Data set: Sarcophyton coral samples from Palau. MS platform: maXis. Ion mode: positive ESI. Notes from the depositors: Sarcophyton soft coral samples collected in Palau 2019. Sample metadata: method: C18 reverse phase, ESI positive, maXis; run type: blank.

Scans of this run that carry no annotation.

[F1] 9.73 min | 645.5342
500.4803	100
502.4945	100
520.5051	90
518.4937	86
264.2527	76
262.2379	75
503.4967	42
519.4920	41
280.2478	33
521.5059	32
501.4837	28
265.2578	22
522.5181	21
263.2425	15

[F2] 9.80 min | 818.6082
759.5341	100
818.6086	81
760.5340	45
635.5383	37
146.9554	29
184.0504	25
613.5540	16
636.5430	13
761.5465	12
614.5543	5
86.0625	5

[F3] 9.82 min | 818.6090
759.5340	100
818.6080	82
760.5345	54
635.5408	29
184.0511	25
146.9554	23
761.5370	14
613.5559	12
636.5428	12
86.0607	9
614.5626	8

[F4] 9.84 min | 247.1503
124.0581	100
148.0595	20
107.0295	11
83.0238	7
149.0625	7
135.9421	6
165.0884	5

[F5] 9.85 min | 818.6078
759.5344	100
818.6050	63
760.5365	50
635.5384	31
184.0514	27
146.9557	23
761.5345	14
636.5414	11
613.5508	11
86.0618	6
614.5583	6

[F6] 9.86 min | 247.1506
124.0574	100
148.0597	21
165.0885	16
107.0282	13
149.0616	8
83.0230	7
135.9439	4

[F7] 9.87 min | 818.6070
759.5317	100
818.6071	73
760.5356	49
635.5366	35
146.9557	32
184.0505	24
636.5414	20
761.5421	16
613.5551	15
86.0621	10
614.5588	6
637.5612	5
816.5971	4
85.0663	4

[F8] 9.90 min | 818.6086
759.5338	100
818.6082	80
760.5366	52
635.5384	43
184.0509	40
146.9554	38
613.5519	22
761.5377	17
636.5419	14
614.5565	12
86.0615	11
763.5204	6
637.5474	5
85.0653	4

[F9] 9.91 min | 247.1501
124.0572	100
148.0603	21
125.0621	12
165.0891	9
187.0609	5
107.0299	5
135.9434	4

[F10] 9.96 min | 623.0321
623.0316	100
540.0037	85
477.9854	31
558.0145	30
475.9890	19
393.9635	18
455.9817	16
331.9420	13
413.9689	13
415.9648	13
541.0048	9
351.9501	7
289.9306	6
457.9784	5

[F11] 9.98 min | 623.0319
623.0309	100
540.0031	86
477.9851	33
558.0164	30
455.9829	21
475.9899	19
393.9628	18
413.9697	14
415.9656	10
331.9402	10
541.0059	10
351.9496	8
289.9279	5
457.9789	5

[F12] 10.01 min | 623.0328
623.0322	100
540.0037	81
477.9853	32
558.0154	27
393.9636	20
455.9822	18
475.9883	16
413.9691	12
415.9652	11
541.0068	10
331.9438	10
351.9508	7
289.9289	6
457.9794	5

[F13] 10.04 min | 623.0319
623.0315	100
540.0033	92
477.9852	35
558.0155	30
393.9636	21
475.9892	20
455.9815	17
415.9654	12
413.9693	11
541.0054	11
331.9428	10
351.9512	7
289.9293	6
457.9776	5

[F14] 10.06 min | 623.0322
623.0317	100
540.0039	97
477.9853	34
558.0156	28
393.9630	25
475.9902	20
455.9829	19
413.9697	17
331.9421	13
541.0057	12
415.9661	11
351.9503	7
289.9288	6
125.9625	5

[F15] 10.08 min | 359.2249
359.2281	100
357.1959	36
357.1538	7
197.1113	7
145.0704	5
315.1772	5
258.1393	5
104.9379	5
222.1209	4

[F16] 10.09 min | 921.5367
625.2222	100
643.2330	71
627.2191	39
626.2264	38
644.2348	31
645.2349	27
921.5374	19
642.2310	17
305.9697	12
628.2223	11
903.5269	10
593.1943	10
583.2084	9
904.5278	6

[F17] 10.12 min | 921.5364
643.2338	100
625.2227	90
626.2241	48
644.2336	48
627.2206	40
645.2311	36
921.5330	32
642.2227	20
628.2261	12
583.2120	12
646.2357	11
903.5233	10
305.9671	10
593.1882	5

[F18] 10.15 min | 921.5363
643.2339	100
625.2223	86
627.2205	40
921.5381	32
645.2315	31
626.2244	31
644.2293	29
646.2335	15
642.2197	15
628.2213	10
305.9684	8
583.2052	8
903.5234	7
565.1965	6

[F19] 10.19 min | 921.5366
643.2333	100
625.2213	75
645.2298	58
644.2355	49
921.5386	41
627.2212	28
626.2246	25
642.2279	17
646.2330	16
305.9700	15
628.2228	11
918.5446	9
904.5248	8
607.2570	7

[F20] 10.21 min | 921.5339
643.2321	100
625.2230	67
644.2358	52
645.2316	37
921.5364	36
626.2223	26
627.2186	19
642.2198	15
646.2342	15
583.2146	15
305.9691	10
628.2197	7
593.1845	6
918.5252	6

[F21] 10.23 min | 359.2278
359.2296	100
357.1946	31
357.1579	7
183.0921	7
133.0716	6
341.2043	6
175.1232	5
177.0720	5
121.0703	5
145.0747	5

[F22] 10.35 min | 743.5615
743.5623	100
335.1715	70
184.0513	67
741.5794	58
333.1939	16
315.1797	15
336.1749	14
741.5035	5
383.3563	5
742.0016	4
365.2624	4
349.2676	4
316.1852	4
124.9714	3

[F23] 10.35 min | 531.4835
531.4842	100
158.9392	13
226.9322	12
284.2496	4
391.2517	3
529.3544	3

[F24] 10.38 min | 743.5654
743.5627	100
184.0522	77
335.1724	76
741.5804	76
315.1817	39
333.1925	35
336.1767	14
369.3514	9
740.5624	7
185.0531	7
383.3592	7
316.1850	5
121.0732	5
741.9993	4

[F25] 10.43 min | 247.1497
124.0570	100
148.0606	21
165.0892	13
83.0259	5
166.0908	5
60.0051	5
120.9467	5
125.0581	4

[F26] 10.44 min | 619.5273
540.0031	100
619.5281	53
477.9852	40
558.0137	36
363.2773	25
475.9892	24
393.9619	21
455.9842	19
331.9443	16
413.9682	14
415.9649	13
541.0100	11
364.2838	8
351.9494	7

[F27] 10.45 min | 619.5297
540.0043	100
619.5275	43
558.0172	29
477.9856	28
475.9872	19
393.9612	18
455.9834	18
415.9652	17
363.2782	16
351.9538	10
413.9710	10
331.9427	8
541.0085	7
457.9781	7

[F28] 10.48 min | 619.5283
540.0045	100
619.5258	63
477.9865	41
558.0132	37
363.2781	29
475.9882	23
455.9834	18
393.9636	16
413.9709	13
415.9623	12
541.0077	11
351.9503	10
364.2811	9
331.9425	9

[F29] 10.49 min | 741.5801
741.5793	100
315.1816	56
184.0519	41
333.1929	22
723.5703	13
739.5762	9
316.1851	9
375.2408	7
331.1753	7
185.0524	6
724.5781	4
395.3551	4
738.4813	4
739.4959	4

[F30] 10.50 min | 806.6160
806.6154	100
741.5796	4
184.0548	3
803.6125	2
803.6618	2
128.1161	2
723.5798	2
191.9847	2
315.1908	2
804.6868	2
229.0659	2
216.9074	2
785.6001	2
347.2399	1
